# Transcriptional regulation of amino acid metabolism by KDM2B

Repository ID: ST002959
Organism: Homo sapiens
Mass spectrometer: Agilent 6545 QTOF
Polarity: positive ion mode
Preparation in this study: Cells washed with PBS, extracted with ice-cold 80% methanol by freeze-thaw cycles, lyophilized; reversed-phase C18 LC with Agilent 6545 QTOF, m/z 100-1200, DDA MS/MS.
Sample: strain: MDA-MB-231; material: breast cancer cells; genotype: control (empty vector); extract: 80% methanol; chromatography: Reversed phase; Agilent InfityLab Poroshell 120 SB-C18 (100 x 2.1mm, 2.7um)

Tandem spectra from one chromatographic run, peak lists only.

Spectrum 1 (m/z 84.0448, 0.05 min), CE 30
55.0552:2 56.0503:18 56.9659:1 71.9525:1 84.0454:100

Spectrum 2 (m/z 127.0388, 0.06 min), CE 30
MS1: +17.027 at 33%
71.0499:7 81.0707:11 82.0656:21 83.0862:7 84.0813:6 85.0519:5 109.0290:18 127.0393:100

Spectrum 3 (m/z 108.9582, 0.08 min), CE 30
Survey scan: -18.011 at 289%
67.0552:100 79.0550:24 80.0503:54 81.0707:25

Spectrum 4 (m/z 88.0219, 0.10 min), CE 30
69.0706:4 70.0657:100 72.9987:9

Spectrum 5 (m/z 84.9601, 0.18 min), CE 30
56.0503:100 56.9655:6 71.9525:10 84.9604:30

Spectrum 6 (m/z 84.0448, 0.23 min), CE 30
55.0551:2 56.0503:20 71.9525:1 84.0454:100

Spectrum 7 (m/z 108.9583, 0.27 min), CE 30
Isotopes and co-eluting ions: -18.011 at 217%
53.0394:27 67.0552:84 79.0550:29 80.0503:100 81.0340:49

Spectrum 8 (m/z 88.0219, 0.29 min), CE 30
70.0662:100 72.9988:8

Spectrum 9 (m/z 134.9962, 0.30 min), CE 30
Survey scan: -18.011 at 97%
55.9354:33 72.0841:26 84.9605:62 91.0552:53 95.0502:43 101.8980:19 107.0498:100 120.9432:19

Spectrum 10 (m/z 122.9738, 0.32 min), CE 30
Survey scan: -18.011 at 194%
79.0550:28 80.0503:60 81.0707:46 90.9037:49 95.0493:100 96.0450:41

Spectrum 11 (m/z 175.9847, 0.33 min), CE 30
88.0222:100 114.9570:18 115.9643:11 116.9729:7 117.9800:13 130.0326:85 131.0358:6 132.9672:7 161.0089:4

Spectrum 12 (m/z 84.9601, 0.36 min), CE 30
56.0503:100 57.0345:8 67.0552:6 71.9526:11 84.9604:34

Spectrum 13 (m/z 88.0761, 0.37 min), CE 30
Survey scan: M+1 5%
70.0662:23 72.9987:2 88.0762:100

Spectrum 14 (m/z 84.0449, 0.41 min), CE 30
55.0552:2 56.0503:19 84.0454:100

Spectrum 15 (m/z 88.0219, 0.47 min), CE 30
69.0707:5 70.0662:100 72.9987:10

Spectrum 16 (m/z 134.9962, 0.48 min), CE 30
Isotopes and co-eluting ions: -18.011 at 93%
55.9354:35 72.9379:16 84.9605:38 90.0183:16 91.0552:27 95.0502:26 107.0493:100

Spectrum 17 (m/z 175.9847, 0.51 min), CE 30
88.0222:100 114.9569:18 115.9643:10 116.9727:7 117.9799:16 130.0325:85 131.0357:5 132.9670:6 161.9691:5

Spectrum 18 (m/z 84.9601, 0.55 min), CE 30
56.0503:100 56.9655:8 67.0552:4 71.9525:10 84.9605:38

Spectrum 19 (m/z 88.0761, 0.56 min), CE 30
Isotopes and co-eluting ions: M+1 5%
56.0502:1 70.0662:26 72.9987:2 88.0762:100

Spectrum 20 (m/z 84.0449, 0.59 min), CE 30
55.0552:2 56.0503:20 71.9525:1 84.0454:100

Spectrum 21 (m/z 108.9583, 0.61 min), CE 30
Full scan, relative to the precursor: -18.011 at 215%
67.0552:100 79.0550:32 80.0503:99 81.0707:73

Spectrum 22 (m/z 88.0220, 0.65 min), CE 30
70.0657:100 72.9988:9

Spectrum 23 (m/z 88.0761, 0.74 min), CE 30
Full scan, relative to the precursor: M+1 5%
69.0707:1 70.0662:23 72.9988:2 88.0762:100

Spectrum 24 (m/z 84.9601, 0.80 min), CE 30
56.0503:100 56.9655:9 68.0248:4 71.9527:12 84.9604:34

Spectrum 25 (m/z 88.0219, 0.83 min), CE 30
56.0502:4 69.0707:4 70.0662:100 72.9987:9

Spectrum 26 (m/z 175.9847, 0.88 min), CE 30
88.0221:100 114.9570:16 115.9643:9 116.9718:7 117.9801:15 130.0325:89 131.0362:5 132.9670:6 161.0093:4

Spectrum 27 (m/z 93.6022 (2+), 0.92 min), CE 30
57.0582:51 58.0660:20 70.0662:10 71.0738:100 71.5753:7 72.0817:30 84.0812:16 85.0890:13 112.1129:30

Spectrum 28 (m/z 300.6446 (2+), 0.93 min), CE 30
74.0609:25 86.0607:40 98.0607:11 110.0599:9 158.0813:18 176.0915:64 221.1234:7 246.1205:11 263.1461:100 264.1496:9 407.1909:45 408.1931:6 425.2003:56 426.2005:10

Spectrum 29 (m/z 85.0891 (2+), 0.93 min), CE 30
55.0552:13 56.0503:40 57.0583:80 58.0659:8 70.0657:35 71.0738:100 71.5754:7 112.1130:30

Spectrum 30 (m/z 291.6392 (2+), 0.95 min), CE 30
70.0824:8 74.0608:23 86.0607:39 98.0605:11 110.0599:10 158.0814:11 176.0914:52 246.1207:12 256.1351:19 263.1462:61 365.1691:9 390.1647:10 407.1908:100 408.1896:15

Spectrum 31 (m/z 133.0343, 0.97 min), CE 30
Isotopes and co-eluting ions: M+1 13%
55.9354:14 56.9432:61 68.9830:40 72.0040:8 72.9379:27 74.9538:28 86.9935:82 88.0221:100 88.9688:24 90.9481:42 102.9479:16 104.9633:91 118.9435:45 122.9742:15

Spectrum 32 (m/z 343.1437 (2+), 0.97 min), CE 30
74.0607:17 86.0606:27 98.0606:9 110.0596:7 158.0809:10 176.0912:44 214.1391:24 246.1205:6 263.1460:100 264.1495:8 291.1428:10 321.1539:8 466.2062:7 510.1957:16

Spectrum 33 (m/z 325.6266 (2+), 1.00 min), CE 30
74.0608:44 98.0607:18 129.1386:17 172.1818:27 173.0725:20 176.0916:49 179.5891:30 182.0660:18 186.0806:25 215.0816:26 263.1452:100 303.1288:23 371.1528:44 372.1571:17

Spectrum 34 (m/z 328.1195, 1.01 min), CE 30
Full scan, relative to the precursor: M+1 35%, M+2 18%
98.9845:19 214.1393:100 215.1415:10 218.9845:5

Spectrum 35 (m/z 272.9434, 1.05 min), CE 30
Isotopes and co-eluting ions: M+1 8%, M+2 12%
90.9777:100

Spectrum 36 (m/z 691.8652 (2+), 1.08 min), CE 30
158.9635:35 226.9525:100 272.9460:20 294.9393:4 340.9318:8 362.9286:14 408.9185:13 430.9115:6

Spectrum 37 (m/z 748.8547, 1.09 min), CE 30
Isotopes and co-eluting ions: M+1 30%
90.9769:59 158.9636:59 204.9585:6 226.9527:100 272.9462:67 273.9452:9 340.9315:9

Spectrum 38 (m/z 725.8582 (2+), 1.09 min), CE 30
158.9632:59 226.9523:78 322.8854:30 338.8634:25 384.8602:26 418.8192:40 452.8197:99 476.7784:31 486.8113:100 526.8455:30 612.7358:45 634.7177:26 680.7424:25 748.7344:26

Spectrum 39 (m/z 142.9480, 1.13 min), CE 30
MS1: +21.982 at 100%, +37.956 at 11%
56.4685:13 61.6338:14 70.6996:12 106.3488:14 117.6405:13 124.9374:100 142.9487:53

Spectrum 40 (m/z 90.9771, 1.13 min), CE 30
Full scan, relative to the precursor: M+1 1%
57.6506:92 73.5760:96 78.1135:100 86.0069:89

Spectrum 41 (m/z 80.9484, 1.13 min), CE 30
56.8776:1 61.0437:1 64.1834:1 65.6991:1 71.4704:3 80.9483:100

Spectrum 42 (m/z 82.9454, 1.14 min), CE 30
60.9908:1 64.9450:1 79.0256:1 82.9456:100

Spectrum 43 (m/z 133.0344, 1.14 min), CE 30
58.3101:41 59.1972:44 70.9994:100 74.3561:43 77.5462:40 81.0250:40 97.7282:42 104.6703:41 107.4695:43

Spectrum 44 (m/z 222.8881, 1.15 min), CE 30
96.9222:16 164.9299:100

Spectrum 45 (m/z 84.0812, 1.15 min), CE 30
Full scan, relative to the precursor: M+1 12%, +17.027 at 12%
55.0552:5 56.0502:4 82.0656:1 84.0813:100

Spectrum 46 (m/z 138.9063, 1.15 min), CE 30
70.6974:10 80.7449:5 80.9484:100 91.6597:5 97.7346:4 126.5868:5

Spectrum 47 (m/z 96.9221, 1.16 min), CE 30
59.5226:7 62.4617:7 71.7082:7 96.9221:100

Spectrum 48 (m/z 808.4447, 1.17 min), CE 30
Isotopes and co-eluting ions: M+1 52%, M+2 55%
80.9482:73 82.9455:23 96.9222:100 98.9199:36 112.8960:33 114.8942:11 254.8222:19 256.8204:26 270.7988:19 272.7963:28 274.7899:14 302.8289:17 388.7130:13 478.7020:12

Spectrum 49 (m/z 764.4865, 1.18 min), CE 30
80.9483:90 82.9455:29 96.9222:100 98.9190:33 112.8962:73 114.8939:31 302.8285:40 304.8271:20 318.8038:40 320.7997:25 360.7876:21 376.7646:23 378.7599:24 436.7121:20

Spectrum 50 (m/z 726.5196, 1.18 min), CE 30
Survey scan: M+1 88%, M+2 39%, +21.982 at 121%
80.9483:100 82.9456:37 96.9222:73 98.9192:28 112.8961:58 114.8939:25 191.0407:31 198.8611:18 256.8206:45 258.8193:29 302.8286:24 304.8283:16 318.8037:26 320.7993:20

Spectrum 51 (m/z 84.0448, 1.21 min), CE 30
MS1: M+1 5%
56.0502:36 84.0454:100

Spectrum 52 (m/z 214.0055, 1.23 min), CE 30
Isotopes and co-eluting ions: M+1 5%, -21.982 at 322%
96.9223:4 98.9192:2 124.9373:2 141.0006:2 158.0267:1 159.9970:1 195.9962:2 214.0055:100

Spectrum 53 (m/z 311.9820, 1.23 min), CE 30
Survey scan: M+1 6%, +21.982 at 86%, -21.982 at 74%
80.9488:8 164.9299:100 191.0405:12 192.0238:9 214.0054:20

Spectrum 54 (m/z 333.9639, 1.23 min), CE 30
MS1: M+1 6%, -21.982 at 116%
142.9485:5 164.9299:64 214.0055:100 315.9558:5 333.9653:6

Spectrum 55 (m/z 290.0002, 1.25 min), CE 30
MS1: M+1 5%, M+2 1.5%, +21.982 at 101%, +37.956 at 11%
62.9828:5 124.9377:4 142.9486:68 169.9851:17 174.0135:11 174.9973:6 191.0407:11 192.0237:100

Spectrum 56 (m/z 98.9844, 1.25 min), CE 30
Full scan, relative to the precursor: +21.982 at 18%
80.9745:4 98.9845:100

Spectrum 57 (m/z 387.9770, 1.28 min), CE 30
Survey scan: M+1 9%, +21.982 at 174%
96.9224:7 104.1079:7 142.9487:72 164.9303:6 169.9853:11 191.0409:11 192.0237:100 196.8790:4 214.0055:40 258.1103:11 271.9648:23

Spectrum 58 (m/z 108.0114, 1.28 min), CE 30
53.0394:25 79.0550:29 80.0504:100 81.0347:52 81.9346:19

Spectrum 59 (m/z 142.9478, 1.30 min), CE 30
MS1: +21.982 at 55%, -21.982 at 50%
71.7820:31 82.9012:14 124.9371:100 142.9489:76

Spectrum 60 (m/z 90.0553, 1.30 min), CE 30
60.0451:7 61.0293:5 71.0692:7 72.0817:100 73.0289:4 90.0555:88

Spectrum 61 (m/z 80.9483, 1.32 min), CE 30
53.0394:2 54.0347:1 65.9946:1 79.0550:2 80.9483:100

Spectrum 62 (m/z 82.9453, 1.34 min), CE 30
55.0553:11 56.0503:10 64.9977:1 82.9456:100

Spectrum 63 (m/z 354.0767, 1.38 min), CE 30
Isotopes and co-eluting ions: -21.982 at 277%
82.9456:11 132.9875:75 160.0353:12 164.9302:38 175.1182:17 180.9044:100 192.0239:62 216.0240:16 244.0791:31 260.8456:20 266.8785:29 295.0547:18 336.0648:15 354.0772:23

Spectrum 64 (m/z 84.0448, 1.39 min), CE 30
55.0552:1 56.0503:21 57.0346:1 84.0454:100

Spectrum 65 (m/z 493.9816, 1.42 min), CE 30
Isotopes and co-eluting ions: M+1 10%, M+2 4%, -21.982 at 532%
124.9377:13 142.9488:15 164.9301:16 226.8848:5 244.8946:13 256.9813:5 358.9286:6 374.0229:100 375.0263:7 392.0330:44 475.9720:6 493.9795:4

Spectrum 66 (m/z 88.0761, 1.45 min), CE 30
58.0659:1 60.0818:2 69.0707:1 70.0662:25 71.0136:1 72.9987:2 88.0762:100

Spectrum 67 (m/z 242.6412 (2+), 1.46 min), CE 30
84.0813:25 88.0402:94 134.0454:55 153.6126:46 185.1284:74 196.1083:17 197.6435:22 234.1279:20 240.1697:36 242.6421:100 306.2157:35 334.2145:27 351.2387:38 369.2466:40

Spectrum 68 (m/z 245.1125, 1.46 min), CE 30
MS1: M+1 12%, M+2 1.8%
70.0662:100 112.0510:37 245.1127:26

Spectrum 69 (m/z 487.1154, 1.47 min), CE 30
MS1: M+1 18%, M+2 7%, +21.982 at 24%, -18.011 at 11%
76.0223:8 112.0511:6 124.9371:5 152.0376:99 162.0217:16 174.0393:5 179.0492:59 189.0331:17 222.9150:100 233.0594:43 308.0897:39 318.9337:11 336.9432:13 340.0623:9

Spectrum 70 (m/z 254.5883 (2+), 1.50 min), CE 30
76.0224:17 80.9483:28 84.0454:63 110.0608:21 130.0494:51 156.0648:100 161.0966:11 162.0217:17 173.0916:12 179.0490:45 232.0737:12 233.0593:22 308.0895:19 344.0926:7

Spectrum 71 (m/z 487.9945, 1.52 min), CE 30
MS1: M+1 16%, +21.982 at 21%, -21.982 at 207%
124.9370:4 142.9481:5 152.0375:25 174.0391:4 179.0490:14 189.0328:4 204.9027:5 222.9149:100 233.0593:10 308.0901:9 318.9333:10 336.9494:10

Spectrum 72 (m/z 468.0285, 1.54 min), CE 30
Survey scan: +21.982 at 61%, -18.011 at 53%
119.0100:26 120.9659:33 134.0276:18 136.0624:11 158.0436:100 200.9334:5 234.9981:35 237.0375:7 250.0938:21 272.0752:7 370.0554:52 371.0560:5

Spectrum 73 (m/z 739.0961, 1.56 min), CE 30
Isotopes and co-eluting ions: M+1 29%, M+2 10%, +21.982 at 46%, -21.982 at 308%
124.9374:33 256.9810:5 290.0849:9 374.0229:33 392.0331:100 393.0368:8

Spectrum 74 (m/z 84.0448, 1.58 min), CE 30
55.0552:2 56.0503:21 84.0454:100

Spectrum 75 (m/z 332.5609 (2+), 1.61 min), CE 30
97.0290:14 123.0556:100 124.0588:6 136.0623:79 232.0833:5 348.0682:11 428.0398:6

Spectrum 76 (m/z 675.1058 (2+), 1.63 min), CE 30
97.0290:12 136.0623:100 152.0572:12 200.9328:30 232.0837:31 250.0935:39 296.9527:47 314.9622:27 348.0696:15 368.0264:22 428.0339:96 429.0457:10 450.0201:90 524.0580:19

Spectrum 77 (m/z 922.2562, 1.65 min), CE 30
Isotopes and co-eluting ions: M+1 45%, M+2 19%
76.0223:8 162.0218:15 179.0493:80 233.0594:21 308.0895:100 309.0923:6

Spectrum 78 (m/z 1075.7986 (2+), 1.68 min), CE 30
162.0217:11 179.0492:36 233.0592:11 308.0894:100 309.0919:11

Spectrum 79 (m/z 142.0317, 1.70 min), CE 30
56.9431:26 72.0945:24 72.9379:49 77.8828:17 80.0503:27 83.9213:21 96.0450:30 113.9641:53 142.0324:100

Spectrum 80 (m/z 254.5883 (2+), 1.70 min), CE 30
76.0225:16 84.0447:52 110.0598:21 130.0495:57 156.0649:100 157.0682:8 161.0963:9 162.0217:19 171.5600:8 173.0919:19 179.0491:37 232.0738:14 233.0593:19 308.0897:17

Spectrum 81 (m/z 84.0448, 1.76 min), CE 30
55.0552:1 56.0503:21 84.0454:100

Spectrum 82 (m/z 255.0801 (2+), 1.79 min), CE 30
76.0225:28 84.0447:94 85.0289:14 110.0600:21 128.0707:25 130.0495:28 156.0649:100 161.0966:15 162.0217:33 174.0766:67 179.0492:53 200.5636:28 233.0596:25 308.0897:17

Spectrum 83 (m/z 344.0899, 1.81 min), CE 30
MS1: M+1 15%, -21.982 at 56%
197.0387:1 225.0703:1 269.0578:9 298.0863:1 326.0790:20 327.0830:2 344.0942:100

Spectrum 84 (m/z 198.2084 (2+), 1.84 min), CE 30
58.0660:92 70.5746:8 74.0972:19 83.0862:4 100.0760:8 140.1441:100 141.1472:9 143.1548:5 161.6644:6 166.0485:4 198.2087:18 256.2753:77 257.2780:11 282.2895:14

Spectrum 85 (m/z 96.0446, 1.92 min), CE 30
55.0552:8 67.0552:16 68.0504:13 69.0348:6 72.0469:6 96.0450:100

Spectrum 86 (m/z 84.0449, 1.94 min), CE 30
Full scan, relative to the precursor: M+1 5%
56.0503:32 84.0454:100

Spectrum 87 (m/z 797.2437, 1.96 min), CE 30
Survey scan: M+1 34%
152.0322:100 281.0739:18

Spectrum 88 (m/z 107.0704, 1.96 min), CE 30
60.0451:71 70.0662:29 79.0550:43 80.0503:100 89.9940:26

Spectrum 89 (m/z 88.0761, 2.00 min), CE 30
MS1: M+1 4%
70.0662:25 72.9988:2 88.0762:100

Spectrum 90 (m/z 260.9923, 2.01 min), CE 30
84.0447:29 85.0481:11 130.0495:100 131.0541:85 132.0543:12 155.9742:6 156.9825:40 200.9701:11 201.9802:4 218.9807:7

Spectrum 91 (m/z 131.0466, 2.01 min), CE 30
84.0454:100 85.0483:17
